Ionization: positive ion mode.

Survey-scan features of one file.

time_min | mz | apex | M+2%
0.68 | 496.044 | 3.7e3 | -
0.68 | 479.079 | 3.6e3 | -
0.68 | 439.976 | 3.6e3 | -
0.68 | 244.078 | 3.5e3 | -
0.68 | 548.968 | 3.5e3 | -
0.68 | 384.038 | 3.5e3 | -
0.68 | 402.027 | 3.4e3 | -
0.68 | 607.985 | 3.4e3 | -
0.68 | 329.984 | 3.4e3 | -
0.68 | 322.060 | 3.3e3 | -
0.69 | 232.013 | 2.2e4 | -
0.69 | 348.069 | 1.9e4 | -
0.69 | 273.038 | 1.3e4 | -
0.69 | 167.996 | 1.2e4 | -
0.69 | 227.032 | 8.8e3 | -
0.69 | 395.014 | 8.3e3 | -
0.69 | 121.991 | 6.9e3 | -
0.69 | 433.091 | 6.3e3 | -
0.69 | 236.536 | 6.2e3 | -
0.69 | 241.153 | 6.2e3 | -
0.69 | 265.973 | 5.4e3 | -
0.69 | 345.053 | 5.2e3 | -
0.69 | 140.000 | 5.1e3 | -
0.69 | 163.017 | 4.8e3 | -
0.69 | 216.035 | 4.7e3 | -
0.69 | 396.044 | 4.5e3 | -
0.69 | 331.203 | 4.4e3 | -
0.69 | 384.548 | 4.1e3 | -
0.69 | 375.992 | 3.9e3 | -
0.69 | 379.071 | 3.5e3 | -
0.69 | 410.104 | 3.5e3 | -
0.69 | 197.002 | 3.4e3 | -
0.70 | 84.044 | 1.3e4 | -
0.70 | 257.112 | 1.1e4 | -
0.70 | 278.020 | 9.3e3 | -
0.70 | 383.025 | 4.5e3 | -
0.70 | 91.017 | 4.0e3 | -
0.70 | 317.217 | 3.5e3 | -
0.70 | 360.032 | 3.3e3 | -
0.70 | 375.230 | 3.1e3 | -
0.70 | 310.173 | 8.7e3 | -
0.70 | 296.029 | 5.9e3 | -
0.71 | 295.031 | 6.3e3 | -
0.72 | 269.160 | 8.5e3 | -
0.72 | 332.145 | 6.3e3 | -
0.72 | 173.028 | 3.5e3 | -
0.73 | 150.058 | 4.9e3 | -
0.74 | 128.950 | 1.7e4 | -
0.74 | 218.151 | 4.9e3 | -
0.74 | 130.966 | 1.3e4 | -
0.74 | 174.991 | 8.5e3 | -
0.74 | 218.977 | 4.5e3 | -
0.74 | 139.017 | 4.3e3 | -
0.74 | 169.041 | 3.2e3 | -
0.75 | 255.006 | 5.2e3 | -
0.76 | 195.966 | 9.8e3 | -
0.76 | 151.034 | 4.0e3 | -
0.76 | 97.990 | 2.1e4 | -
0.76 | 160.986 | 7.3e3 | -
0.76 | 140.999 | 7.1e3 | -
0.76 | 154.989 | 5.5e3 | -
0.76 | 79.018 | 4.8e3 | -
0.77 | 142.976 | 8.2e3 | -
0.77 | 298.042 | 5.9e3 | -
0.77 | 273.955 | 5.2e3 | -
0.77 | 167.012 | 4.4e3 | -
0.77 | 236.070 | 1.4e4 | -
0.77 | 139.986 | 4.2e3 | -
0.77 | 349.170 | 3.9e3 | -
0.77 | 255.942 | 3.8e3 | -
0.78 | 159.968 | 9.0e3 | -
0.78 | 316.054 | 4.5e3 | -
0.78 | 318.165 | 4.1e3 | -
0.78 | 128.019 | 1.6e4 | -
0.78 | 185.023 | 3.7e3 | -
0.79 | 113.034 | 2.1e4 | -
0.79 | 380.993 | 6.7e3 | -
0.79 | 192.008 | 5.6e3 | -
0.79 | 210.018 | 4.5e3 | -
0.79 | 412.981 | 3.1e3 | -
0.79 | 171.535 | 1.3e4 | -
0.79 | 313.050 | 9.8e3 | 18
0.79 | 162.528 | 8.5e3 | -
0.79 | 346.017 | 6.8e3 | -
0.79 | 347.038 | 5.8e3 | -
0.79 | 196.986 | 5.3e3 | -
0.79 | 112.006 | 4.3e3 | -
0.79 | 205.117 | 4.2e3 | -
0.79 | 264.051 | 4.0e3 | -
0.80 | 239.139 | 3.8e3 | -
0.80 | 297.106 | 3.3e3 | -
0.81 | 302.134 | 9.9e3 | -
0.81 | 203.006 | 5.8e3 | -
0.81 | 330.031 | 5.0e3 | -
0.81 | 338.180 | 1.6e4 | -
0.81 | 291.143 | 9.0e3 | -
0.81 | 290.134 | 5.8e3 | -
0.81 | 283.127 | 4.4e3 | -
0.82 | 280.092 | 2.2e4 | -
0.82 | 270.161 | 9.2e3 | -
